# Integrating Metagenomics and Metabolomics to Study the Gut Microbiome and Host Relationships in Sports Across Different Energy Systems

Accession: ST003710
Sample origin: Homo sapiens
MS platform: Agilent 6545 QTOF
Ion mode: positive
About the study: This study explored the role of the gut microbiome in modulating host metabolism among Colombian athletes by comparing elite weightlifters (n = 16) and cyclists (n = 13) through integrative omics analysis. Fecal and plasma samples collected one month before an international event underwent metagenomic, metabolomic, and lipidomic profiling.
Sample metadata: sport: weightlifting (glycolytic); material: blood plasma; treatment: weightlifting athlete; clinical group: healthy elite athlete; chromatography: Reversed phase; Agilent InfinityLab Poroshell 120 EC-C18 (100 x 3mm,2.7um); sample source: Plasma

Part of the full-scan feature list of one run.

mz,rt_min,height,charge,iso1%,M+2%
742.576,12.64,1.1e4,1,46,-
785.649,12.64,1.1e4,-,-,-
674.506,12.67,2.4e4,1,31,9
363.311,12.69,1.2e4,1,24,-
630.479,12.70,2.6e4,1,34,8
118.086,12.72,1.2e4,-,-,-
586.453,12.74,2.8e4,1,31,7
542.427,12.77,2.7e4,1,30,8
498.401,12.78,2.7e4,1,33,7
454.375,12.82,2.0e4,1,32,-
393.321,12.83,1.2e4,1,24,-
430.390,12.85,1.0e5,1,29,5
429.319,12.85,1.1e4,-,-,-
854.584,12.87,1.6e4,1,41,17
427.390,12.88,1.2e4,-,-,-
428.375,12.90,5.9e4,1,28,-
810.558,12.90,2.9e4,1,44,17
524.373,12.93,9.0e5,1,30,6
184.074,12.93,8.7e4,1,6,-
546.354,12.93,8.3e4,1,29,6
562.328,12.93,1.8e4,1,27,-
1047.736,12.93,1.1e4,1,66,24
766.532,12.95,4.1e4,1,41,13
360.363,12.95,3.4e4,1,28,4
722.506,12.98,5.1e4,1,37,10
678.480,13.02,5.5e4,1,36,10
634.453,13.07,6.1e4,1,35,10
666.435,13.07,1.3e4,1,39,-
512.416,13.07,1.2e4,1,25,-
312.363,13.08,1.3e4,1,24,-
590.427,13.10,5.0e4,1,37,9
400.380,13.10,1.9e4,1,30,-
607.182,13.10,1.5e4,1,35,-
482.325,13.13,9.2e4,1,26,5
546.400,13.13,3.9e4,1,34,-
341.306,13.13,1.2e4,-,-,-
338.342,13.13,1.2e4,-,-,-
619.492,13.13,1.0e4,1,39,17
502.374,13.16,2.6e4,1,30,8
804.553,13.18,2.0e4,-,-,-
458.348,13.18,1.2e4,1,34,-
546.354,13.21,2.2e5,1,28,6
562.328,13.21,4.8e4,1,30,13
506.361,13.21,1.7e4,1,37,-
553.331,13.21,1.1e4,1,20,-
524.380,13.23,1.5e6,-,-,-
525.377,13.23,1.2e6,1,23,3
1047.739,13.23,7.7e5,1,59,18
524.492,13.23,2.4e5,-,-,-
1069.719,13.23,8.2e4,1,58,22
184.073,13.23,5.6e4,1,6,-
104.107,13.23,5.5e4,1,6,-
1058.720,13.23,1.7e4,2,141,-
552.331,13.23,1.5e4,2,62,-
814.012,13.23,1.1e4,2,100,-
257.191,13.30,2.0e4,1,20,-
185.117,13.51,5.1e4,1,12,-
550.388,13.51,3.3e4,1,30,8
139.112,13.51,3.3e4,1,9,-
309.204,13.51,1.5e4,1,21,21
121.101,13.51,1.4e4,1,11,-
505.351,13.56,1.4e4,1,32,-
466.330,13.59,1.7e4,1,23,-
111.117,13.61,3.0e4,1,11,-
69.070,13.61,1.2e4,-,-,-
98.961,13.68,1.4e4,-,-,-
510.393,13.69,4.2e4,1,32,-
508.377,13.69,3.0e4,1,35,-
512.416,13.69,1.2e4,1,29,-
521.421,13.71,2.0e4,1,41,-
468.390,13.73,1.0e4,1,38,-
336.327,13.74,1.6e4,1,25,-
363.311,13.78,1.0e4,1,20,-
619.492,13.84,1.4e4,-,-,-
485.290,13.89,1.2e4,-,-,-
300.290,13.89,1.1e4,1,19,-
538.387,14.04,1.5e4,1,34,-
485.292,14.06,1.3e6,1,40,7
133.101,14.06,3.2e5,1,11,-
507.273,14.06,3.2e5,1,32,6
502.317,14.06,2.7e5,1,35,6
523.247,14.06,2.2e5,1,30,11
189.112,14.06,1.9e5,1,10,-
149.096,14.06,1.5e5,1,11,-
337.202,14.06,1.5e5,1,22,3
986.600,14.06,1.3e5,1,67,23
171.102,14.06,1.2e5,1,12,-
991.555,14.06,1.0e5,1,62,21
127.075,14.06,5.0e4,1,8,-
153.091,14.06,4.5e4,1,7,-
530.348,14.06,3.5e4,1,33,7
104.062,14.06,3.4e4,-,-,-
1007.529,14.06,3.4e4,1,65,-
351.181,14.06,3.0e4,1,20,-
111.081,14.06,2.6e4,-,-,-
105.070,14.06,2.3e4,-,-,-
516.333,14.06,2.1e4,1,34,-
319.191,14.06,2.0e4,1,19,-
85.065,14.06,2.0e4,-,-,-
147.080,14.06,1.6e4,-,-,-
467.280,14.06,1.5e4,1,31,-
118.086,14.06,1.5e4,-,-,-
586.375,14.06,1.2e4,1,42,-
125.096,14.06,1.2e4,-,-,-
340.395,14.09,3.8e4,1,26,-
223.064,14.11,1.5e4,-,-,-
507.366,14.12,1.8e4,1,33,-
281.248,14.14,1.3e4,1,22,-
481.351,14.15,2.1e4,1,33,-
223.064,14.20,1.6e4,1,19,-
281.052,14.20,1.2e4,1,27,-
407.352,14.20,1.0e4,-,-,-
352.322,14.22,1.8e4,1,33,-
501.394,14.22,1.2e4,1,38,-
507.366,14.29,1.6e4,1,31,-
427.304,14.30,1.8e4,1,30,-
758.627,14.40,3.0e4,-,-,-
296.129,14.44,1.2e4,-,-,-
398.233,14.45,1.4e5,1,28,4
149.024,14.45,1.3e5,1,10,-
420.216,14.45,3.1e4,1,24,-
121.029,14.45,1.1e4,-,-,-
509.382,14.50,2.2e4,1,30,-
256.264,14.52,2.7e4,1,19,-
677.552,14.63,1.5e4,-,-,-
311.165,14.67,5.0e4,1,24,-
572.453,14.67,1.1e4,1,45,-
135.044,14.67,1.1e4,-,-,-
675.545,14.73,1.5e5,1,40,-
697.527,14.73,2.5e4,1,39,13
782.627,14.75,4.0e4,-,-,-
313.275,14.81,1.8e4,1,22,-
509.382,14.86,1.2e4,1,37,-
282.280,14.88,3.0e4,1,20,-
368.426,14.90,1.8e5,1,26,4
552.403,14.90,2.4e4,1,31,5
269.227,14.90,1.5e4,-,-,-
313.274,15.08,6.9e4,1,24,-
239.237,15.08,3.2e4,1,21,-
353.267,15.08,2.3e4,-,-,-
257.248,15.08,2.0e4,-,-,-
691.531,15.08,1.8e4,1,52,-
109.101,15.08,1.4e4,-,-,-
95.086,15.08,1.2e4,-,-,-
331.285,15.08,1.1e4,-,-,-
376.319,15.10,1.7e4,1,33,-
337.167,15.13,2.8e4,1,19,39
697.527,15.13,2.3e4,1,43,-
778.538,15.13,1.9e4,1,46,-
619.492,15.13,1.7e4,1,35,12
790.575,15.13,1.6e4,1,52,-
535.398,15.13,1.4e4,1,37,-
281.248,15.13,1.3e4,1,23,-
263.238,15.13,1.1e4,-,-,-
449.363,15.13,1.0e4,-,-,-
783.574,15.14,2.0e5,-,-,-
809.589,15.14,1.2e5,-,-,-
804.553,15.14,1.2e5,1,50,-
832.584,15.14,1.0e5,1,48,-
830.568,15.14,7.2e4,1,50,-
834.602,15.14,6.7e4,1,52,-
756.555,15.14,4.7e4,1,50,-
754.540,15.14,2.5e4,1,49,-
816.590,15.14,1.8e4,1,49,-
856.584,15.14,1.7e4,1,49,-
820.528,15.14,1.2e4,1,52,-
764.560,15.14,1.0e4,1,51,-
810.603,15.16,3.2e5,1,46,-
732.555,15.16,3.9e4,-,-,-
336.327,15.19,1.6e4,1,32,-
733.559,15.33,1.8e4,-,-,-
724.545,15.44,1.6e4,-,-,-
496.422,15.46,1.1e4,1,28,-
703.577,15.47,5.5e5,1,41,10
701.561,15.49,3.9e5,1,42,-
184.074,15.51,4.5e4,1,9,-
371.102,15.51,2.2e4,-,-,-
734.570,15.57,2.0e4,-,-,-
371.102,15.61,2.4e4,1,37,-
732.607,15.61,1.1e4,-,-,-
806.572,15.62,6.6e5,1,50,-
810.661,15.64,3.4e4,-,-,-
521.421,15.64,1.7e4,1,35,-
812.670,15.80,2.2e4,-,-,-
469.390,15.82,8.6e4,1,30,-
812.615,15.82,8.0e4,-,-,-
491.372,15.82,2.3e4,1,30,-
433.369,15.82,2.2e4,1,33,-
415.358,15.82,1.3e4,-,-,-
340.349,15.87,2.0e4,-,-,-
384.348,15.87,1.3e4,-,-,-
521.421,15.89,9.1e4,1,32,7
503.410,15.89,2.2e4,1,38,-
780.554,15.90,6.5e5,1,42,-
828.553,15.90,1.6e5,1,49,-
725.558,15.90,9.5e4,1,43,-
804.553,15.90,6.2e4,1,51,-
723.542,15.90,3.8e4,-,-,-
561.413,15.90,3.3e4,1,40,-
844.527,15.90,1.6e4,1,54,-
